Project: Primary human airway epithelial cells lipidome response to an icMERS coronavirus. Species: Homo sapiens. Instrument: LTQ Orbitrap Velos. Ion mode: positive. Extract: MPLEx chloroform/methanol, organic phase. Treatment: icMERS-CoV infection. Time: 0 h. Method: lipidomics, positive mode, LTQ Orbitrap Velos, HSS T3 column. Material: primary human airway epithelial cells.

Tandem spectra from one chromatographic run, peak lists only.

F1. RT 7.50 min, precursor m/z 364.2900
mz;RelativeIntensity
347.198;34
346.196;60
336.228;8
329.285;13
328.219;4
322.203;6
320.227;6
319.106;6
318.284;7
307.252;9
306.201;8
305.067;6
304.099;6
301.114;5
290.254;6
280.277;27
277.704;7
248.145;12
247.179;6
243.231;5
99.074;5
88.078;100

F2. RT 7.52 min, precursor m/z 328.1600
mz;RelativeIntensity
328.165;25
311.176;84
310.293;100
293.251;12
291.913;16
287.192;10
282.163;12
268.150;9
267.212;6
265.290;7
254.224;15
252.082;15
251.207;5
245.098;29
235.179;12
230.201;13
213.129;6
204.126;6
201.129;6
169.122;5
158.063;5
149.126;5

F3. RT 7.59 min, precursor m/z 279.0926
mz;RelativeIntensity
261.208;60
260.228;9
243.254;5
221.168;10
219.184;8
217.231;4
205.072;100
149.085;19
123.133;4

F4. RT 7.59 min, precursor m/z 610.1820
mz;RelativeIntensity
418.994;9
415.036;11
400.984;9
355.069;100
344.976;5
299.061;22
285.009;30
281.051;11
239.094;17
221.084;25
167.055;5
149.045;16

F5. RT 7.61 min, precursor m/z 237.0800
mz;RelativeIntensity
237.082;12
219.174;5
219.137;5
195.036;100
134.978;9
116.968;55

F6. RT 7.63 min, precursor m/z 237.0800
mz;RelativeIntensity
219.188;79
209.213;4
201.182;5
196.056;4
195.056;100
191.114;10
179.213;8
177.146;13
115.119;4
114.106;4
113.103;7

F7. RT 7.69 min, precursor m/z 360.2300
mz;RelativeIntensity
343.191;58
342.233;100
325.224;13
318.738;6
315.265;5
302.067;4
301.032;8
299.976;6
283.136;6
278.136;4
277.148;11
241.206;4
157.092;5

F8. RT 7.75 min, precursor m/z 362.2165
mz;RelativeIntensity
345.270;100
344.301;56
343.319;5
327.274;13
302.246;4
299.191;5
279.209;9
171.204;6
156.986;5
153.135;4
115.080;10
113.025;8
111.102;8
101.074;10
99.133;10

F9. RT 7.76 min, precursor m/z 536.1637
mz;RelativeIntensity
415.035;46
359.028;18
344.976;23
341.017;7
299.061;100
281.050;53
239.095;7
223.063;12
221.084;10
167.055;19
149.045;48

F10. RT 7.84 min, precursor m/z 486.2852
mz;RelativeIntensity
477.992;4
469.409;31
468.402;39
467.338;5
451.365;14
449.973;5
439.936;5
433.371;5
428.284;28
427.180;6
426.127;12
412.262;6
409.423;5
387.207;100
385.412;6
369.220;9
267.160;10
100.092;11

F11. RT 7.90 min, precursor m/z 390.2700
mz;RelativeIntensity
375.332;4
373.175;43
372.184;100
360.326;5
355.180;11
332.190;5
330.233;6
316.394;4
313.265;5
307.215;15
289.251;6
288.279;6
105.127;8

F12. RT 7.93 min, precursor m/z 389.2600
mz;RelativeIntensity
389.261;100
106.073;3
105.070;6

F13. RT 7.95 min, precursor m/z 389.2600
mz;RelativeIntensity
380.385;6
372.301;30
371.308;63
357.297;5
354.353;8
343.392;7
331.194;7
329.273;8
283.350;38
282.192;14
281.237;8
267.225;8
266.209;9
265.207;13
264.222;9
263.169;5
235.184;6
128.089;5
127.094;11
119.115;9
106.085;56
105.139;100

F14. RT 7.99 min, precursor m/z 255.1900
mz;RelativeIntensity
237.152;100
227.081;17
223.089;6
219.218;12
209.153;5
195.196;11
191.150;4

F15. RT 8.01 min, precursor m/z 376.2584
mz;RelativeIntensity
358.303;79
302.247;43
293.171;100
292.264;7
209.180;10

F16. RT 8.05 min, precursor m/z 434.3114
mz;RelativeIntensity
417.264;10
416.333;19
389.228;53
388.264;17
377.373;9
376.314;100

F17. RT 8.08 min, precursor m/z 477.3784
mz;RelativeIntensity
378.266;8
377.263;39
376.301;66
102.070;100

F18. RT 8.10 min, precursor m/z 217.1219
mz;RelativeIntensity
199.911;9
199.184;100
189.141;11
185.166;19
175.985;97
175.155;9
159.209;8
158.111;34
157.203;43
135.160;5

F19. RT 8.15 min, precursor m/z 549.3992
mz;RelativeIntensity
376.259;10
174.149;64
156.138;100
98.096;8

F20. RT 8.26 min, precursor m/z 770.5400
mz;RelativeIntensity
753.889;98
752.593;100
741.578;33
735.724;15
735.084;18
731.138;16
727.379;15
711.300;19
710.388;41
693.506;14
683.357;31
677.492;51
672.522;17
669.848;32
636.858;20
593.847;30
570.536;13
513.268;18
504.440;19
427.279;24
407.396;20
351.377;14

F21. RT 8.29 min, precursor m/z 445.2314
mz;RelativeIntensity
429.160;100
428.241;15
427.274;17
385.192;5
377.426;23
376.430;5
371.320;6
341.107;5
311.372;4
255.168;5
253.190;7

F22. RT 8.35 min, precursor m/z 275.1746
mz;RelativeIntensity
257.145;14
247.239;5
219.121;100
218.149;10
217.212;4

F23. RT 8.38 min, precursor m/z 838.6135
mz;RelativeIntensity
821.314;9
820.535;38
810.224;6
803.920;9
776.719;5
758.456;7
753.749;8
751.894;17
751.259;7
744.580;4
740.500;7
653.787;100
652.821;18
639.394;15
631.628;23
549.637;6
485.275;8
345.115;4
293.040;5
257.212;4
207.985;6
189.181;4

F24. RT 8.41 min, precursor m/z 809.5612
mz;RelativeIntensity
809.557;7
800.529;5
792.564;8
791.535;8
711.460;6
706.985;4
688.271;8
687.540;4
459.427;7
435.505;11
434.284;100
433.251;29
432.374;9
309.161;6

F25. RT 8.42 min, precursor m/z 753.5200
mz;RelativeIntensity
444.965;4
413.134;4
378.265;56
377.262;100
376.259;46
350.012;4
338.807;4
156.874;4

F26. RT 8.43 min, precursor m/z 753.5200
mz;RelativeIntensity
378.273;61
377.254;100
376.261;55

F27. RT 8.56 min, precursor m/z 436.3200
mz;RelativeIntensity
378.269;6
377.262;100
376.258;15

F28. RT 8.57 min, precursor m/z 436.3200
mz;RelativeIntensity
418.328;4
378.213;12
377.303;100
376.313;23

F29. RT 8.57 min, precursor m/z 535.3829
mz;RelativeIntensity
376.259;15
160.133;66
142.122;100

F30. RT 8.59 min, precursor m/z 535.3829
mz;RelativeIntensity
517.420;100
376.879;5
376.262;79
160.108;15
142.051;7

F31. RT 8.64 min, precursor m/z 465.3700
mz;RelativeIntensity
447.420;5
378.299;27
377.323;36
376.341;100

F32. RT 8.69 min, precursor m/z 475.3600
mz;RelativeIntensity
475.363;13
376.259;100
100.112;61

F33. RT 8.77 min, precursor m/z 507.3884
mz;RelativeIntensity
490.233;6
489.256;12
456.356;6
377.310;6
376.282;19
132.085;100

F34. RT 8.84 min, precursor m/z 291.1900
mz;RelativeIntensity
275.293;4
274.250;47
273.218;56
263.308;12
255.286;6
247.284;6
233.252;6
231.191;10
218.259;8
210.175;6
209.212;100
203.226;4
189.128;5
149.098;15

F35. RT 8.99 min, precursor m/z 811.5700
mz;RelativeIntensity
793.696;100
779.628;27
775.638;31
757.346;36
752.149;28
726.398;39
713.639;94
626.740;36
612.026;25
604.738;44
579.399;34
528.405;33
466.773;28
463.379;33
460.427;50
436.340;84
435.396;26
364.316;28
363.302;28
351.099;44
209.107;25
208.047;74

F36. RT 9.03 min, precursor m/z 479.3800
mz;RelativeIntensity
462.341;6
461.351;22
435.334;17
419.105;5
379.339;6
378.311;30
377.316;37
376.317;100
104.076;20
103.137;43
102.110;84

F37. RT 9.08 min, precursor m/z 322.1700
mz;RelativeIntensity
305.228;29
304.253;100
303.353;37
294.760;4
292.303;5
291.340;9
286.294;11
280.234;5
277.229;5
276.335;6
266.286;48
265.152;5
263.280;13
259.247;8
258.292;8
248.175;14
238.193;13
235.219;6
220.261;9
177.200;6
123.154;10
103.102;8

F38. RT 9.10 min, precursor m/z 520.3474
mz;RelativeIntensity
504.277;7
503.374;63
502.324;31
485.337;6
476.896;6
462.519;5
461.399;4
460.356;100
458.132;4
444.207;5
390.409;6
379.433;12
378.293;7
377.401;8
376.226;9
145.123;44
144.068;16
127.135;6

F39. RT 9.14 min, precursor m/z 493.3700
mz;RelativeIntensity
484.145;7
476.334;20
475.348;70
457.290;6
449.882;7
449.116;9
447.494;7
435.418;25
433.387;18
419.197;9
408.202;11
405.251;8
392.902;11
378.360;40
377.286;22
376.315;6
363.264;11
359.392;7
351.331;6
237.203;6
199.239;7
118.127;100

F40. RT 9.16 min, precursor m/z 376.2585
mz;RelativeIntensity
359.286;6
358.320;69
302.193;40
293.176;100
292.216;6
209.224;10

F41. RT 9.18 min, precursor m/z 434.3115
mz;RelativeIntensity
417.357;25
416.235;49
399.371;6
398.448;8
381.375;32
380.392;6
377.276;4
376.314;100
374.198;8
363.353;9
334.727;7

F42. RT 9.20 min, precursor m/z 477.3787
mz;RelativeIntensity
460.347;7
459.342;9
439.397;7
419.309;5
378.249;8
377.299;24
376.286;61
102.050;100

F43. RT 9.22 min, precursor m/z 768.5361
mz;RelativeIntensity
759.264;26
752.520;13
751.581;42
750.687;100
738.702;25
737.038;16
733.560;15
709.738;20
708.436;55
693.065;14
679.315;19
678.672;25
669.229;12
654.447;13
650.999;30
626.403;14
564.463;13
561.876;15
512.390;16
477.039;19
323.294;14
262.845;21

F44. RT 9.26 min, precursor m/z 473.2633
mz;RelativeIntensity
473.269;10
456.320;74
455.374;100
454.447;28
441.421;15
438.504;13
437.239;13
431.471;15
430.164;12
429.229;13
415.256;51
413.360;49
388.271;23
385.291;9
379.315;11
374.441;72
373.356;9
371.163;12
370.253;10
368.148;11
255.084;14
239.209;9

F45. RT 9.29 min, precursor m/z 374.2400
mz;RelativeIntensity
360.358;6
357.294;100
356.195;67
346.418;5
339.378;23
338.310;9
332.242;7
328.294;10
318.274;13
316.248;13
314.316;7
311.320;7
297.211;9
290.240;7
286.336;10
276.130;7
274.118;5
253.185;4
239.249;5
234.278;4
183.157;4

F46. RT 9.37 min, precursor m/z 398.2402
mz;RelativeIntensity
389.941;4
381.227;52
380.231;100
366.280;4
363.411;12
362.272;7
354.043;5
340.299;9
339.144;15
338.127;13
335.250;5
324.333;4
310.186;4
267.146;4
263.296;4
119.155;4

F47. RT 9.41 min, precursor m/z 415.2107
mz;RelativeIntensity
397.175;10
295.149;23
277.203;6
127.002;4
119.079;100
91.011;4

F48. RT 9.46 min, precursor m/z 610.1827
mz;RelativeIntensity
418.995;9
415.036;9
400.984;8
355.069;100
344.976;4
299.061;23
285.009;30
281.051;12
239.094;15
221.084;25
167.055;6
149.045;14

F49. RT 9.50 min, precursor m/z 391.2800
mz;RelativeIntensity
374.353;10
373.311;46
372.334;5
363.398;5
347.235;5
345.380;7
333.108;5
331.201;10
317.315;5
315.315;5
307.304;16
293.282;7
289.129;6
279.174;100
261.003;15
167.032;17
149.029;83
113.125;38

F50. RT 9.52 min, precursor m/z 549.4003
mz;RelativeIntensity
532.513;4
531.453;100
376.289;50
174.118;22
156.118;10

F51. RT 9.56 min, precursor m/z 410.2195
mz;RelativeIntensity
393.231;60
392.299;100
391.330;42
376.419;17
374.288;9
351.162;9
350.337;14
349.305;9
346.825;9
336.256;36
328.211;9
327.213;47
321.194;8
320.201;8
312.315;7
309.260;18
280.214;8
255.234;7
254.292;10
185.119;7
156.124;17
138.164;7

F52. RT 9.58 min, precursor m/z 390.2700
mz;RelativeIntensity
374.280;5
373.244;54
372.303;100
360.319;17
355.363;10
348.293;5
346.353;4
331.060;5
330.161;6
318.280;7
316.310;14
313.298;6
308.339;20
307.311;23
306.197;45
302.285;7
293.322;12
288.010;6
209.212;5

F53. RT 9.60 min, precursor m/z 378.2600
mz;RelativeIntensity
361.308;13
360.292;100
359.422;39
350.387;6
322.212;6
319.016;5
318.364;11
308.225;38
304.339;7
303.333;17
295.251;18
294.299;52
293.245;14
276.291;9
248.172;6
237.121;6
142.160;6
141.129;9
123.122;6
115.103;9
113.148;5
99.091;7

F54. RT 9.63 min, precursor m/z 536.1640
mz;RelativeIntensity
415.035;16
359.028;13
344.976;35
341.017;7
299.061;100
281.050;52
239.094;6
225.043;8
223.063;7
221.084;11
167.055;22
149.045;56
142.122;10

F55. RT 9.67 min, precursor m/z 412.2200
mz;RelativeIntensity
403.900;7
395.280;75
394.292;100
393.309;45
377.339;8
370.354;6
369.032;10
367.284;8
353.326;8
352.212;13
351.262;10
339.170;7
338.265;27
337.273;15
329.179;33
328.112;18
327.098;7
311.272;20
310.261;10
293.303;7
256.295;5
123.155;5

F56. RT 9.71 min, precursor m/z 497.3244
mz;RelativeIntensity
488.788;7
480.355;27
479.541;76
478.790;9
461.217;8
451.491;9
443.418;7
439.323;28
438.257;14
437.322;41
410.307;100
406.745;7
397.308;6
395.181;7
383.136;7
381.128;8
376.407;6
366.378;6
365.270;9
325.327;6
311.374;7
209.157;6

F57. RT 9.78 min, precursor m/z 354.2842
mz;RelativeIntensity
337.287;34
336.389;15
175.097;61
103.070;100

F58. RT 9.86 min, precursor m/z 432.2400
mz;RelativeIntensity
415.354;100
414.228;28
396.270;6
387.297;6

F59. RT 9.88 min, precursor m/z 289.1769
mz;RelativeIntensity
272.223;21
271.217;100
270.296;14
261.215;17
247.201;17
245.085;9
243.282;12
233.153;13
231.252;9
230.143;10
229.206;12
219.181;4
215.155;9
201.229;10
187.233;6
167.161;7
163.197;4
151.136;4
149.097;14
135.151;5

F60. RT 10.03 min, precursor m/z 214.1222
mz;RelativeIntensity
197.175;38
196.181;100
181.206;8
179.209;8
171.194;5
167.181;4
157.896;36
155.153;6
154.192;37
139.125;6
138.094;15
128.101;7
99.068;4
88.116;5

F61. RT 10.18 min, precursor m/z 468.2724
mz;RelativeIntensity
459.193;10
451.380;73
450.481;100
449.724;11
433.321;22
431.924;12
430.348;12
424.810;22
423.845;15
411.361;10
410.349;30
409.338;18
408.376;39
394.408;11
384.180;14
379.325;9
366.334;13
352.889;12
344.349;9
309.243;8
279.224;8
221.882;11

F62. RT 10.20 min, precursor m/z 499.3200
mz;RelativeIntensity
482.385;72
481.349;100
480.662;13
469.218;11
464.295;23
463.307;18
455.369;12
453.404;13
441.412;24
438.968;58
437.323;11
435.849;16
425.073;21
423.402;22
412.358;83
410.381;17
409.409;29
369.217;12
311.218;12
309.190;20
305.235;10
249.187;13

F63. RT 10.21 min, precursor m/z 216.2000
mz;RelativeIntensity
198.185;100
